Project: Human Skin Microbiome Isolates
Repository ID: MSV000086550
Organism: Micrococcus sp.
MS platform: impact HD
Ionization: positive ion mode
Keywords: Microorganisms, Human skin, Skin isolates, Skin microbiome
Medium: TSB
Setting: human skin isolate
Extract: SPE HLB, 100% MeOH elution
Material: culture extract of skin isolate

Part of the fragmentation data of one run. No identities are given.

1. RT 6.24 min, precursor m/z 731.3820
[194.985,1],
[195.066,2],
[211.061,2],
[511.198,1],
[520.300,6],
[521.301,2],
[522.299,1],
[537.301,1],
[658.314,1],
[675.318,4],
[676.322,2],
[677.313,1],
[714.380,6],
[715.380,3],
[716.376,1],
[731.382,100]

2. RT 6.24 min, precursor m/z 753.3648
[360.185,1],
[558.275,1],
[559.281,1],
[753.364,100]

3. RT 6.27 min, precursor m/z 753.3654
[194.984,3],
[197.108,2],
[344.171,3],
[360.186,5],
[437.187,2],
[579.534,3],
[580.526,2],
[751.478,2],
[753.366,100]

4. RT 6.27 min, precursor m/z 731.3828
[194.985,18],
[195.074,2],
[299.247,2],
[481.245,3],
[520.298,7],
[561.449,4],
[644.006,6],
[675.319,5],
[714.381,7],
[715.379,4],
[716.396,3],
[728.419,3],
[729.378,2],
[729.470,3],
[731.381,100]

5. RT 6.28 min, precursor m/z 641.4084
[198.957,1],
[255.222,1],
[283.253,5],
[284.257,3],
[311.296,2],
[556.353,2],
[638.396,1],
[639.286,1],
[639.392,18],
[641.409,100]

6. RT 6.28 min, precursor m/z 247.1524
[107.032,8],
[120.055,19],
[124.061,100],
[125.063,20],
[148.065,36],
[154.051,4],
[165.094,13]

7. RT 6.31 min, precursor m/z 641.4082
[255.218,5],
[256.218,2],
[283.253,11],
[284.252,4],
[311.285,3],
[465.203,2],
[556.365,3],
[638.383,2],
[639.394,20],
[641.408,100]

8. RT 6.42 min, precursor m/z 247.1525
[83.028,7],
[98.032,3],
[107.034,4],
[120.055,13],
[124.062,100],
[125.064,10],
[148.064,28],
[154.052,9],
[165.091,11],
[204.067,3]

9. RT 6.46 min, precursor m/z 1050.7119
[86.066,16],
[199.163,12],
[227.160,26],
[229.103,11],
[245.173,14],
[340.254,9],
[342.194,34],
[343.195,8],
[352.241,23],
[360.206,12],
[370.252,16],
[409.276,8],
[455.283,63],
[456.286,15],
[465.328,16],
[473.295,11],
[483.338,29],
[484.342,11],
[540.375,8],
[568.371,23],
[578.414,16],
[586.380,12],
[596.427,34],
[597.432,11],
[681.458,13],
[699.466,100],
[700.470,40],
[701.470,9],
[709.513,14],
[711.454,9],
[824.544,12],
[937.623,19],
[938.626,10],
[1032.706,11],
[1033.703,8],
[1050.712,89]

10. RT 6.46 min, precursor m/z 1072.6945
[1072.693,100]

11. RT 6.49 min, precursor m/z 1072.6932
[721.460,1],
[1072.693,100]

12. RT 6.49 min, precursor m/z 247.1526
[83.031,4],
[98.030,4],
[107.033,13],
[120.055,9],
[124.061,100],
[125.064,12],
[148.064,30],
[154.052,10],
[163.074,4],
[165.092,5],
[172.095,4],
[189.094,5],
[230.131,4]

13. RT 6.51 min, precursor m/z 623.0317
[125.966,4],
[269.924,5],
[289.932,7],
[290.914,4],
[291.928,4],
[311.936,4],
[331.944,12],
[351.953,10],
[353.948,4],
[373.957,4],
[393.963,24],
[395.960,5],
[413.971,17],
[415.966,16],
[455.983,20],
[457.979,7],
[475.990,25],
[477.985,41],
[478.982,4],
[540.004,99],
[541.006,10],
[558.015,33],
[623.031,100]

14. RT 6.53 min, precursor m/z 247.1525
[98.030,5],
[107.033,11],
[120.055,8],
[124.062,100],
[125.063,4],
[148.063,26],
[154.050,3],
[165.091,6],
[172.090,4],
[189.093,4]

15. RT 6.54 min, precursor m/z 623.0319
[125.966,4],
[269.925,6],
[287.934,4],
[289.932,6],
[290.916,4],
[291.928,4],
[329.948,5],
[331.943,13],
[333.941,4],
[351.952,9],
[353.947,4],
[373.957,4],
[393.964,25],
[395.960,4],
[413.971,16],
[415.965,16],
[455.984,24],
[457.979,8],
[475.990,23],
[477.986,40],
[478.984,4],
[540.005,100],
[541.005,10],
[558.015,34],
[623.032,88]

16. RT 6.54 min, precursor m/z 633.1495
[123.092,1],
[167.035,1],
[194.983,6],
[224.049,1],
[225.025,1],
[281.041,2],
[284.998,1],
[299.049,1],
[300.052,2],
[301.052,2],
[355.060,2],
[356.063,1],
[357.059,6],
[361.021,1],
[373.084,1],
[439.382,3],
[494.455,2],
[630.464,1],
[631.344,1],
[631.422,2],
[631.467,1],
[633.150,100]

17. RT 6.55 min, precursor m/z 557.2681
[71.016,3],
[229.135,6],
[263.126,5],
[283.251,5],
[360.183,10],
[554.252,3],
[554.337,5],
[554.513,3],
[555.340,7],
[555.418,14],
[557.269,100]

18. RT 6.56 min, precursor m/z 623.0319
[125.966,4],
[269.924,5],
[287.937,5],
[289.932,7],
[290.917,4],
[291.927,5],
[331.945,12],
[333.939,4],
[351.952,10],
[353.948,5],
[373.958,5],
[393.964,25],
[395.959,5],
[413.972,15],
[415.967,14],
[455.983,19],
[457.979,6],
[475.991,24],
[477.985,37],
[478.984,4],
[540.004,100],
[541.007,11],
[558.016,32],
[623.032,92]

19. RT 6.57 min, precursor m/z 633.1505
[167.034,1],
[193.067,1],
[194.985,3],
[223.047,2],
[224.052,2],
[225.044,2],
[226.028,1],
[227.020,1],
[268.977,1],
[269.968,1],
[283.038,1],
[284.999,2],
[285.997,1],
[286.997,2],
[299.056,1],
[300.051,2],
[301.048,2],
[341.013,1],
[355.062,3],
[356.062,1],
[357.060,5],
[358.063,1],
[359.059,1],
[360.011,1],
[361.021,2],
[362.019,1],
[373.091,1],
[375.073,1],
[431.076,1],
[439.378,1],
[631.438,1],
[631.483,1],
[633.149,100]

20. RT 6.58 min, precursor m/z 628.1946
[73.015,8],
[91.029,5],
[167.035,7],
[207.017,8],
[209.062,5],
[223.047,48],
[224.047,11],
[225.028,21],
[227.024,6],
[266.986,12],
[267.992,6],
[268.983,5],
[281.040,9],
[284.998,48],
[285.998,8],
[286.997,10],
[297.069,8],
[298.071,7],
[299.051,43],
[300.050,13],
[301.047,7],
[311.289,6],
[341.016,7],
[355.061,100],
[356.062,36],
[357.062,20],
[359.020,30],
[360.018,11],
[361.018,7],
[371.092,18],
[372.095,7],
[373.075,5],
[429.088,6],
[430.082,5],
[625.038,11],
[625.290,7]

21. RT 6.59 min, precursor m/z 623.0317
[269.925,5],
[287.935,4],
[289.932,7],
[290.915,4],
[329.949,4],
[331.944,12],
[351.952,9],
[353.948,5],
[373.958,4],
[393.964,22],
[395.960,4],
[413.971,15],
[415.966,14],
[455.983,21],
[457.979,6],
[475.989,24],
[477.986,39],
[478.985,4],
[540.004,100],
[541.006,11],
[558.014,33],
[623.031,99]

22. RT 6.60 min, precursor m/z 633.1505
[80.916,1],
[149.021,1],
[151.023,1],
[194.985,4],
[207.016,1],
[223.049,2],
[224.047,2],
[225.046,2],
[226.023,1],
[227.027,1],
[266.988,1],
[268.986,1],
[281.042,1],
[283.043,1],
[284.997,2],
[286.001,1],
[286.993,2],
[299.049,3],
[300.050,2],
[301.051,2],
[302.048,1],
[341.004,1],
[343.012,1],
[355.061,2],
[356.059,3],
[357.060,8],
[358.059,2],
[359.017,1],
[359.059,1],
[360.026,1],
[361.013,2],
[373.091,2],
[431.079,1],
[439.366,1],
[631.453,1],
[633.150,100]

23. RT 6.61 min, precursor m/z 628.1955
[149.025,10],
[167.034,6],
[194.986,13],
[207.016,10],
[222.092,6],
[223.046,56],
[224.048,10],
[225.029,34],
[227.023,7],
[266.986,10],
[268.965,6],
[281.034,12],
[283.249,19],
[284.999,29],
[285.995,11],
[299.051,66],
[300.050,17],
[301.044,12],
[303.012,11],
[341.005,11],
[355.061,100],
[356.063,38],
[357.062,23],
[359.020,22],
[360.025,12],
[371.092,26],
[372.098,6],
[429.086,9],
[430.082,8],
[431.083,7],
[561.013,7],
[624.028,7],
[625.035,31],
[625.280,20],
[625.338,9],
[626.573,7]

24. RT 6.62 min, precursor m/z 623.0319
[125.967,4],
[269.924,5],
[274.920,4],
[289.932,7],
[290.916,4],
[329.949,5],
[331.945,12],
[333.940,4],
[351.952,9],
[353.947,5],
[373.958,5],
[393.964,23],
[413.971,15],
[415.968,15],
[455.983,21],
[457.978,6],
[475.991,25],
[477.986,39],
[478.983,4],
[540.004,100],
[541.007,11],
[558.016,33],
[559.018,4],
[620.410,6],
[620.912,5],
[623.031,96]

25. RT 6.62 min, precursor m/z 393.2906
[98.955,3],
[391.204,3],
[391.272,15],
[393.290,100]

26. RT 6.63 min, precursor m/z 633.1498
[73.015,6],
[194.986,33],
[206.100,6],
[267.105,6],
[286.996,8],
[333.180,5],
[422.236,6],
[434.206,5],
[629.508,6],
[631.443,12],
[631.568,9],
[633.150,100]

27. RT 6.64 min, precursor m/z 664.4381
[84.997,2],
[97.072,4],
[109.000,2],
[109.074,3],
[123.090,4],
[133.062,3],
[134.066,2],
[144.055,4],
[145.027,8],
[166.067,2],
[171.050,2],
[183.155,3],
[188.085,2],
[283.252,7],
[285.231,2],
[309.266,2],
[311.279,4],
[341.221,2],
[355.238,5],
[369.256,3],
[373.251,3],
[387.266,2],
[393.292,4],
[437.194,2],
[495.439,19],
[496.275,2],
[496.442,3],
[523.469,20],
[524.474,7],
[551.321,2],
[607.395,3],
[661.461,3],
[661.485,4],
[662.436,4],
[662.496,5],
[664.439,100]

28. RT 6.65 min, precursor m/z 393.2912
[105.041,3],
[237.144,2],
[391.225,3],
[391.275,18],
[393.290,100]

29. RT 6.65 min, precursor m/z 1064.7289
[86.066,15],
[199.164,10],
[227.159,33],
[229.101,12],
[245.172,10],
[340.250,13],
[342.193,29],
[360.206,12],
[366.255,16],
[384.268,10],
[409.275,10],
[437.270,12],
[455.282,69],
[456.289,10],
[473.293,14],
[479.344,19],
[497.356,29],
[568.369,25],
[586.379,11],
[592.427,14],
[610.445,32],
[611.443,19],
[685.450,28],
[686.459,11],
[699.466,85],
[700.467,31],
[707.454,8],
[723.532,13],
[724.531,9],
[725.468,11],
[838.559,12],
[933.632,11],
[951.638,25],
[1036.727,14],
[1046.712,16],
[1064.727,100]

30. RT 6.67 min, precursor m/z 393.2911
[149.001,7],
[183.067,2],
[281.162,3],
[391.195,3],
[391.231,3],
[391.275,12],
[393.291,100]
